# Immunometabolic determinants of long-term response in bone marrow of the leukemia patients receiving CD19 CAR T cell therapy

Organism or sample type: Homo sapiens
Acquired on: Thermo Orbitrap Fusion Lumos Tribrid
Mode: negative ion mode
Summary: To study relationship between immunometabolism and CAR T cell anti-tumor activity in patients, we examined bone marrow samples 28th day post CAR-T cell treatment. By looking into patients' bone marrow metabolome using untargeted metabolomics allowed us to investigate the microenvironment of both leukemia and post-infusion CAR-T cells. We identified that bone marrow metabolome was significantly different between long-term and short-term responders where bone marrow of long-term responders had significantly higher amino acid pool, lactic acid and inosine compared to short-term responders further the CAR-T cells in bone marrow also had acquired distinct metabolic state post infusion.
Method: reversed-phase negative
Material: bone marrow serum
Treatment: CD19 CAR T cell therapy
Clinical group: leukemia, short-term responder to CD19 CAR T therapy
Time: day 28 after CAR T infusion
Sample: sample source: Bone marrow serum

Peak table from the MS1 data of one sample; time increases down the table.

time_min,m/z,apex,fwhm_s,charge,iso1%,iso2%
10.46,671.2871,2.9e5,11,-,-,-
10.46,521.0438,2.3e5,6,-,-,-
10.46,493.0494,2.2e5,3,-,-,-
10.46,178.2977,7.3e5,8,-,-,-
10.46,640.2933,6.3e5,17,1,47,-
10.46,392.8379,4.7e5,22,-,-,-
10.46,571.0408,2.8e5,12,-,-,-
10.46,609.0177,2.7e5,5,-,-,-
10.46,545.0435,2.7e5,6,-,-,-
10.46,433.0300,2.6e5,13,-,-,-
10.46,548.9989,2.4e5,6,-,-,-
10.46,788.5450,2.3e5,9,-,-,-
10.46,621.0379,2.0e5,5,-,-,-
10.47,457.3540,8.2e5,2,-,-,-
10.47,492.9929,2.1e5,10,-,-,-
10.48,341.2697,1.0e6,3,-,-,-
10.48,714.5087,3.7e5,43,-,-,-
10.48,491.3744,3.6e5,2,-,-,-
10.48,551.0148,2.6e5,11,-,-,-
10.48,974.4908,2.6e5,10,-,-,-
10.48,421.0298,2.5e5,10,-,-,-
10.48,547.0019,2.4e5,5,-,-,-
10.48,639.0284,2.3e5,3,-,-,-
10.48,647.0159,2.2e5,6,-,-,-
10.49,369.3010,5.5e5,4,-,-,-
10.49,975.4910,3.8e5,20,-,-,-
10.51,147.9212,1.3e6,84,-,-,-
10.51,149.9369,1.2e6,87,-,-,-
10.51,261.9140,4.0e5,38,-,-,-
10.51,104.9289,2.5e5,15,-,-,-
10.52,192.9894,2.7e5,4,-,-,-
10.52,509.2298,2.7e5,6,-,-,-
10.53,377.2697,5.6e5,4,-,-,-
10.53,345.2799,3.5e5,3,-,-,-
10.53,103.9314,2.1e5,11,-,-,-
10.54,529.2057,3.3e5,5,-,-,-
10.54,587.0357,2.1e5,5,-,-,-
10.55,353.2698,5.8e5,4,-,-,-
10.55,294.9822,2.6e5,11,-,-,-
10.56,509.0436,2.6e5,18,-,-,-
10.56,293.1793,2.5e5,19,-,-,-
10.57,343.8530,3.4e5,20,-,-,-
10.57,552.3313,3.3e5,9,-,-,-
10.57,541.0507,2.4e5,6,-,-,-
10.60,409.2964,5.9e5,3,-,-,-
10.60,449.3278,5.4e5,4,-,-,-
10.60,487.3423,5.0e5,11,-,-,-
10.60,479.3379,3.2e5,7,-,-,-
10.60,855.6599,2.6e5,2,-,-,-
10.60,647.0524,2.3e5,5,-,-,-
10.61,392.2890,5.9e5,6,-,-,-
10.61,462.2996,4.9e5,4,-,-,-
10.61,243.0058,2.4e5,9,-,-,-
10.61,131.0349,2.2e5,5,-,-,-
10.63,148.9390,3.0e5,27,-,-,-
10.63,599.0148,3.0e5,8,-,-,-
10.63,557.0057,2.5e5,5,-,-,-
10.64,417.3015,1.1e6,3,-,-,-
10.64,485.3850,6.8e5,2,-,-,-
10.65,277.0100,2.6e5,4,-,-,-
10.65,876.5758,2.5e5,5,-,-,-
10.67,551.0152,3.1e5,4,-,-,-
10.68,366.9830,2.7e5,11,-,-,-
10.69,345.2800,6.8e5,3,-,-,-
10.69,599.0351,3.3e5,31,-,-,-
10.69,581.0058,3.2e5,3,-,-,-
10.69,895.5518,3.0e5,6,-,-,-
10.69,492.9930,2.9e5,6,-,-,-
10.69,514.9959,2.8e5,9,-,-,-
10.69,609.0387,2.7e5,5,-,-,-
10.69,541.0507,2.6e5,5,-,-,-
10.69,412.9868,2.4e5,6,-,-,-
10.69,651.0273,2.4e5,3,-,-,-
10.70,437.3277,1.3e6,3,-,-,-
10.70,469.3537,6.5e5,2,-,-,-
10.70,231.0873,3.3e5,4,-,-,-
10.70,621.0384,3.0e5,5,-,-,-
10.70,407.0335,2.3e5,7,-,-,-
10.72,493.0496,3.2e5,14,-,-,-
10.72,449.0435,2.8e5,20,-,-,-
10.73,451.3434,9.4e5,9,-,-,-
10.73,607.0223,2.8e5,5,-,-,-
10.75,509.3848,1.2e6,7,-,-,-
10.75,577.0112,3.3e5,62,-,-,-
10.75,515.0339,2.7e5,9,-,-,-
10.76,719.5352,3.2e5,8,-,-,-
10.76,492.3778,3.1e5,6,-,-,-
10.76,665.0424,3.1e5,4,-,-,-
10.77,431.3171,1.2e6,3,-,-,-
10.77,530.3256,8.8e5,9,-,-,-
10.77,270.9813,3.3e5,64,-,-,-
10.77,173.0030,3.1e5,21,-,-,-
10.77,470.9895,2.8e5,5,-,-,-
10.78,393.3012,9.2e5,4,-,-,-
10.78,424.9870,3.9e5,23,-,-,-
10.78,714.5086,2.8e5,6,-,-,-
10.78,388.9858,2.7e5,6,-,-,-
10.78,548.9992,2.7e5,9,-,-,-
10.79,571.0218,3.1e5,5,-,-,-
10.79,285.0164,2.8e5,8,-,-,-
